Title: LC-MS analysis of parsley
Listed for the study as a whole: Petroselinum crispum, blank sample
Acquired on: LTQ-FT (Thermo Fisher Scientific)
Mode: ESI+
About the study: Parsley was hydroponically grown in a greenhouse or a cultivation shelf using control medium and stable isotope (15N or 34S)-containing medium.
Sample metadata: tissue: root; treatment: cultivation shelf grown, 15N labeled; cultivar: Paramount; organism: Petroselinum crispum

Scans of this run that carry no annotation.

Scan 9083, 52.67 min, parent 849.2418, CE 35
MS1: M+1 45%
271.141=568  313.212=18  337.282=14  367.076=11  433.192=65
475.221=24  501.194=33  519.217=1000  539.286=18  565.358=77
583.289=79  601.258=52  607.324=10  787.412=140  813.375=26
818.264=12  830.623=68  831.384=374

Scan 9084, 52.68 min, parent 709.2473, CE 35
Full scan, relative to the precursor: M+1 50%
307.207=77  322.242=153  323.392=101  467.229=91  527.500=59
547.427=78  548.473=35  585.414=42  619.472=32  621.427=43
627.236=56  647.643=201  663.434=243  664.782=32  673.533=33
679.219=116  690.549=270  691.537=1000

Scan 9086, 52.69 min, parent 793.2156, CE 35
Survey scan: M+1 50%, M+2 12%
271.093=1000  272.109=26  313.197=24  349.335=21  367.087=20
433.255=51  519.158=870  520.308=27  527.222=19  545.404=123
597.378=36  645.240=12  707.465=24  757.528=21  774.381=15
775.328=45

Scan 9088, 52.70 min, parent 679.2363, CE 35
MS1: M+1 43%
270.991=192  291.265=167  311.347=290  321.736=463  323.336=266
339.204=416  536.380=150  537.205=212  547.292=355  603.463=259
618.540=156  623.400=153  631.245=232  635.557=956  647.379=266
649.270=406  660.373=328  661.398=1000

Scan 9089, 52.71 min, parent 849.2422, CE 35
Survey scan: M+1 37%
271.098=587  313.155=13  367.274=18  433.092=92  475.213=24
519.244=1000  539.186=21  561.231=18  565.284=63  583.315=101
601.387=48  763.422=13  787.283=121  812.885=19  813.493=51
819.136=15  830.346=61  831.415=453

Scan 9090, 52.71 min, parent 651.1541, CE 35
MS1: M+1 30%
271.102=1000  403.186=21  433.232=57  475.235=35  501.210=12
519.186=650  565.185=42  633.228=17

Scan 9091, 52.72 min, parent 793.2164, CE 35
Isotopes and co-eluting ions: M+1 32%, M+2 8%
271.167=999  272.181=29  367.259=20  433.280=33  475.300=31
501.225=16  519.172=1000  520.267=31  527.330=23  544.398=14
545.293=150  597.343=18  663.611=14  707.520=11  718.126=13
762.407=23  774.409=37  775.478=68

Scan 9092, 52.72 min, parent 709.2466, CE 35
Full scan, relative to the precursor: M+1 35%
315.213=68  322.215=104  377.040=117  381.444=57  412.485=52
485.205=87  544.695=51  547.470=84  577.253=65  582.511=59
588.474=67  623.322=48  647.560=130  662.591=85  673.742=60
680.898=52  690.400=304  691.626=1000

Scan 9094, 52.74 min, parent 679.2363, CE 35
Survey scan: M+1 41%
271.290=235  292.011=93  307.023=107  321.331=192  322.340=215
323.317=215  339.209=200  503.466=132  525.411=223  530.687=98
547.388=349  593.323=219  635.421=485  643.443=258  647.547=226
648.818=97  649.637=175  661.250=1000

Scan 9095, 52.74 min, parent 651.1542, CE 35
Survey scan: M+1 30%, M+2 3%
271.065=1000  403.266=22  433.300=44  475.132=31  501.208=16
519.205=630  565.322=54  632.404=14  633.369=20

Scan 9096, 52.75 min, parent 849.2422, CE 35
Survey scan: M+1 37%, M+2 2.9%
271.179=621  433.100=107  475.289=34  519.286=1000  520.457=16
561.285=34  565.424=38  583.166=45  601.266=35  687.673=17
710.438=13  719.413=20  785.962=12  787.308=116  804.661=15
805.468=13  813.320=26  831.241=378

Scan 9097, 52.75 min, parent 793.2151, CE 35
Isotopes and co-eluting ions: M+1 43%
271.076=1000  313.369=11  367.258=12  433.183=52  444.362=11
475.189=24  501.019=12  501.667=10  519.199=838  520.152=44
527.319=43  545.294=152  597.452=11  707.242=15  728.528=10
757.424=26  774.558=23  775.390=43

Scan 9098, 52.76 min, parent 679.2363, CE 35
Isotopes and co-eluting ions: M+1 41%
291.273=266  309.332=336  321.274=193  323.392=210  339.724=332
417.246=207  489.055=194  503.273=234  548.591=255  593.349=215
605.395=211  631.605=286  635.280=1000  636.463=284  647.526=298
649.261=323  661.329=986  662.399=585

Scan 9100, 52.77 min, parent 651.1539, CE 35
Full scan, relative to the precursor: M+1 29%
271.142=1000  403.298=17  433.140=68  475.206=24  501.253=18
519.269=651  565.172=59  632.394=13  633.433=18

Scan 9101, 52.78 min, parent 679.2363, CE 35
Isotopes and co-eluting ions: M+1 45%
271.157=622  339.261=366  340.145=261  457.326=278  503.490=288
547.354=936  549.149=276  560.339=236  593.101=363  596.004=282
613.329=417  635.526=1000  647.691=277  651.632=228  654.278=291
660.424=473  661.424=958  672.407=257

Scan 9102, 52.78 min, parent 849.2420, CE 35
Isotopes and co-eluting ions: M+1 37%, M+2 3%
271.123=603  313.217=22  433.067=61  475.029=14  501.161=19
519.192=1000  565.379=65  582.671=14  583.417=36  601.348=36
701.252=14  762.914=30  763.537=19  787.239=96  800.426=17
813.297=29  830.307=56  831.403=310

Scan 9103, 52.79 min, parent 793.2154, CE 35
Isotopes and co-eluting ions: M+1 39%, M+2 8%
271.112=1000  272.120=15  313.270=18  367.040=17  403.212=20
433.195=35  519.184=806  519.984=38  545.363=134  587.273=15
597.287=38  645.448=45  662.209=17  749.236=18  757.264=19
762.267=23  774.706=49  775.445=83

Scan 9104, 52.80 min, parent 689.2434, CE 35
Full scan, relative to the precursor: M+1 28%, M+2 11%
311.144=33  335.148=27  379.302=83  419.228=41  437.278=185
539.943=27  541.342=215  558.109=35  559.313=325  566.289=117
567.330=762  626.524=221  627.412=1000  643.315=27  644.312=73
645.357=259  670.540=246  671.347=921

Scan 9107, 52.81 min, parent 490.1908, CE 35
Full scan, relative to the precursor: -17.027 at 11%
161.093=20  165.158=19  169.034=47  184.128=222  193.121=202
225.091=1000  265.998=18  311.120=18  333.270=153  416.708=28
419.271=30  437.201=38  455.231=42  471.247=56  472.394=51
473.070=93  475.025=19  481.037=19

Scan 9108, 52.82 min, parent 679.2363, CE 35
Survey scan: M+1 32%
311.218=185  322.682=150  325.340=180  449.365=165  500.280=127
503.288=144  517.227=174  547.191=485  565.485=138  593.327=152
629.582=239  635.423=255  643.471=268  646.450=221  647.421=154
649.161=185  660.513=325  661.392=1000

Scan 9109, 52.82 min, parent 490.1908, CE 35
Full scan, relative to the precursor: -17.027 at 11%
165.018=18  169.070=55  184.029=192  193.101=194  194.157=14
225.090=1000  226.001=73  315.227=17  333.140=125  334.186=15
419.197=41  426.353=32  437.034=37  454.382=15  455.103=50
473.072=174  474.023=15  475.170=19

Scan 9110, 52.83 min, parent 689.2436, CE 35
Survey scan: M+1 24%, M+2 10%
379.207=121  437.324=162  497.405=25  523.492=23  540.238=25
541.377=197  558.174=30  559.261=240  566.662=158  567.445=559
594.702=23  626.559=192  627.483=1000  645.492=125  653.486=42
670.543=302  671.400=763  673.560=27

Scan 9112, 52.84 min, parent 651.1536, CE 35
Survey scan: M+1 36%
271.089=1000  313.217=16  403.293=25  433.255=51  475.215=33
501.353=15  519.228=635  565.139=59  633.284=28

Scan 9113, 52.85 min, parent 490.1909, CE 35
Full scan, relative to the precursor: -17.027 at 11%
165.034=38  169.130=66  184.054=211  193.154=167  225.131=1000
237.253=16  248.036=14  315.119=24  333.212=153  419.303=61
437.008=90  445.666=14  454.996=59  471.484=39  472.317=46
473.157=117  474.062=14  480.932=35

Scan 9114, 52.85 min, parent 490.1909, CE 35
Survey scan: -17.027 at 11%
165.076=18  169.058=41  184.047=189  185.173=14  193.036=151
194.186=11  225.064=1000  226.141=75  267.119=12  315.306=12
333.139=101  334.220=14  419.176=35  437.000=45  438.145=10
455.006=66  473.002=154  474.178=17

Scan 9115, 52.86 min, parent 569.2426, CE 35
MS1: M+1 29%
201.034=37  259.237=1000  276.325=59  277.172=387  319.254=53
389.298=142  420.415=43  421.306=193  429.350=42  438.224=66
439.333=80  447.395=51  465.388=74  492.517=45  493.337=317
533.166=53  550.302=104  551.353=373

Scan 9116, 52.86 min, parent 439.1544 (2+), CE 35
131.012=26  181.199=27  310.268=44  311.108=142  322.213=46
365.142=393  365.789=79  374.103=633  374.756=51  392.270=50
401.151=243  401.877=46  407.153=40  430.168=1000  430.823=109
566.628=35  567.297=112  747.365=40

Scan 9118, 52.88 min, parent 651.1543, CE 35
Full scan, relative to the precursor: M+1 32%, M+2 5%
271.137=1000  313.217=12  403.287=26  433.229=51  475.346=31
501.300=15  519.208=601  565.239=64  633.454=18

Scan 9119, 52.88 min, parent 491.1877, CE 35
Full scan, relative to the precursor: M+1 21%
165.142=21  169.077=42  184.107=161  193.051=164  194.182=18
225.058=1000  226.137=62  249.158=14  251.130=14  315.229=14
333.179=129  334.263=15  419.336=40  436.850=34  454.492=17
455.249=59  473.051=145  474.309=14

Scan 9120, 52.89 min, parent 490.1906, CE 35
165.109=28  169.115=49  184.016=202  193.132=140  225.085=1000
266.219=20  291.147=17  315.199=27  333.266=162  347.412=12
414.252=15  419.114=40  437.089=46  455.137=74  471.348=57
472.398=51  473.198=115  481.208=26
